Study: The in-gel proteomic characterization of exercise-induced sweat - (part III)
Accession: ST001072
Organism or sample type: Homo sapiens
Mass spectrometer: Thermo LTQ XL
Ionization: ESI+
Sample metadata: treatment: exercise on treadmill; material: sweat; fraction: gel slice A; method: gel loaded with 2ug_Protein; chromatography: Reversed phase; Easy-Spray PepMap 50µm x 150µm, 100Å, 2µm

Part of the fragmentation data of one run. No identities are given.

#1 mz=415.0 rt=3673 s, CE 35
399.0|4
397.1|7
396.1|6
391.5|1
386.2|2
369.2|1
360.0|1
344.7|10
327.0|100

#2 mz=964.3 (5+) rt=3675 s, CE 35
1242.1|27
1205.3|12
1204.5|100
1203.8|45
1172.7|28
1155.2|17
1152.2|38
1144.3|12
1140.9|13
946.8|15
934.8|22
915.0|16
903.9|19
903.3|24

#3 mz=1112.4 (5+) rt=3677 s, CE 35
1438.6|47
1437.7|49
1343.5|47
1282.0|62
1253.3|65
1225.4|86
1224.8|100
1201.6|64
1196.4|92
1171.5|45
1053.8|50
1053.1|61
959.4|83
953.1|48

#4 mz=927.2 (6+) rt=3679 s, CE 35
1201.4|100
1196.8|66
1179.5|45
1144.2|71
1138.4|54
1129.7|64
1008.9|60
973.0|67
968.4|85
957.5|62
909.3|43
903.7|82
780.1|75
758.5|67

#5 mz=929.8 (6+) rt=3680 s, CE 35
1205.3|53
1183.9|59
1144.7|72
1144.0|56
1110.7|94
968.7|71
960.9|61
911.6|60
907.7|73
906.8|65
903.5|100
899.9|63
858.5|53
758.6|83

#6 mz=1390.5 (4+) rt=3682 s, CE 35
1829.7|38
1633.4|71
1595.9|53
1594.9|56
1555.8|65
1517.8|44
1480.8|100
1474.8|41
1438.2|57
1348.3|45
1343.9|39
1269.6|42
1201.8|51
951.4|47

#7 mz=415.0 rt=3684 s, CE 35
405.4|1
399.1|5
397.1|7
396.3|6
395.0|2
379.0|1
373.8|2
373.1|2
369.1|2
356.0|2
344.8|6
327.1|100

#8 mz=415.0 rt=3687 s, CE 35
399.1|3
398.4|2
397.1|9
396.2|6
374.1|2
368.8|2
344.6|11
327.0|100

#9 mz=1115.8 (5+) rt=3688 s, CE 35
1343.4|23
1296.7|29
1286.2|35
1282.4|25
1257.4|28
1229.3|61
1224.4|42
1213.3|35
1200.5|31
1103.9|45
1103.2|100
1099.5|66
1079.0|33
1056.1|32

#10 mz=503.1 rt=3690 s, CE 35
503.5|2
486.2|2
485.2|11
484.3|7
467.0|2
444.1|3
438.9|2
417.1|2
415.0|30
340.9|11
298.9|5
298.2|4
281.1|100
221.1|8

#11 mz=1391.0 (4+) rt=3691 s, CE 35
1902.0|44
1708.7|52
1594.2|61
1561.9|45
1561.0|78
1506.1|48
1495.5|65
1481.3|69
1443.8|75
1437.9|89
1327.8|92
1315.2|44
1308.4|41
951.0|100

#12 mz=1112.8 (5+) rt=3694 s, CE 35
1438.0|81
1343.7|89
1289.3|38
1276.1|47
1253.6|62
1225.3|100
1220.6|46
1201.7|59
1197.5|56
1196.3|52
1171.2|66
1053.4|41
1052.8|39
959.4|83

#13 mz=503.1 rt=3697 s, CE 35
485.5|3
484.7|16
483.1|2
479.8|2
467.0|5
461.4|4
456.7|5
443.5|6
415.1|33
341.1|9
298.9|4
298.2|6
281.1|100
221.2|7

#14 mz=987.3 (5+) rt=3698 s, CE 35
1274.8|10
1242.6|100
1236.9|16
1210.6|8
1179.8|12
1114.8|15
1113.1|11
1077.0|14
1074.5|12
1038.0|9
969.2|12
960.0|8
934.1|11
932.2|58

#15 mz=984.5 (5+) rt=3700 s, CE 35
1242.8|100
1194.5|31
1193.6|37
1152.2|35
1117.7|50
1113.8|36
1080.5|51
1076.3|33
1026.4|52
966.8|40
960.4|33
950.8|41
932.6|68
928.2|48

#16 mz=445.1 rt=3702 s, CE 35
444.7|2
429.1|100
427.5|5
426.7|15
409.1|2
404.1|3
399.2|2
387.2|1
386.1|2
384.9|2
376.9|2
341.1|27
329.2|2
239.6|1

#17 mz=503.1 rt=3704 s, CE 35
502.7|3
484.8|21
483.1|2
475.1|3
457.1|4
448.7|2
443.9|2
415.1|22
341.1|13
298.7|5
298.1|2
281.0|100
264.9|2
221.1|7

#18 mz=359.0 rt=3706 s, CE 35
358.9|4
343.0|7
341.0|100
327.0|10
318.1|3
314.7|3
313.0|3
304.8|3
287.9|3
286.9|4
271.1|11
270.1|24
269.1|21
268.0|8

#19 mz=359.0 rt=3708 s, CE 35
359.0|4
343.2|3
342.1|2
341.0|100
327.0|8
317.9|4
315.0|2
300.7|2
288.9|5
287.9|3
270.9|7
270.0|19
269.0|11
267.9|8

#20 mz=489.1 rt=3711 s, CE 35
488.8|5
471.8|4
470.8|26
469.0|3
452.9|2
444.8|2
443.8|1
442.9|3
430.3|3
429.5|5
418.3|2
416.9|1
401.1|100
359.0|2

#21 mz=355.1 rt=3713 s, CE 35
339.0|4
337.0|3
284.9|13
268.9|1
267.0|100

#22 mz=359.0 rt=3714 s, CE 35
343.1|4
342.1|2
341.0|100
340.4|10
339.0|2
327.1|10
314.8|2
313.2|3
299.2|3
287.2|2
271.0|10
270.1|15
269.1|9
267.9|4

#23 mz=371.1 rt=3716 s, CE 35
371.0|2
355.2|100
354.6|9
353.0|13
352.4|3
330.9|2
330.0|3
283.0|5
282.1|4
281.2|3
259.1|5
240.8|2
147.2|3
128.8|4

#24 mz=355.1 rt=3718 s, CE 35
339.1|3
336.9|3
284.8|16
269.0|1
267.0|100

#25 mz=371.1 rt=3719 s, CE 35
355.1|100
352.9|14
352.2|3
329.8|5
327.0|2
324.9|2
283.1|3
282.1|3
281.2|2
259.0|3
258.2|2
240.7|1
147.0|3
129.0|2

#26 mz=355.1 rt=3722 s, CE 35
339.1|5
336.9|3
284.9|16
269.0|2
267.0|100

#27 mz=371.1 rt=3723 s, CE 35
370.8|1
355.1|100
352.9|15
343.0|2
329.9|2
326.8|1
283.2|2
282.2|3
281.1|2
267.0|1
258.8|3
241.0|1
147.0|5
129.1|3

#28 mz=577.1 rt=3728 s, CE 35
577.1|8
560.0|11
558.9|100
540.7|14
532.1|19
531.1|12
517.8|27
488.7|24
419.9|7
415.0|48
401.0|12
355.1|25
281.1|20
221.2|32

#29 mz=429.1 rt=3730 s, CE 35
410.8|6
392.7|1
387.7|1
358.6|8
357.6|3
341.0|100
318.9|3
209.1|1

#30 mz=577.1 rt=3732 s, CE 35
559.8|39
558.8|100
556.7|22
548.7|15
540.8|38
538.6|17
530.7|41
489.0|19
415.0|48
355.0|90
295.1|16
281.1|80
221.1|41
205.4|13
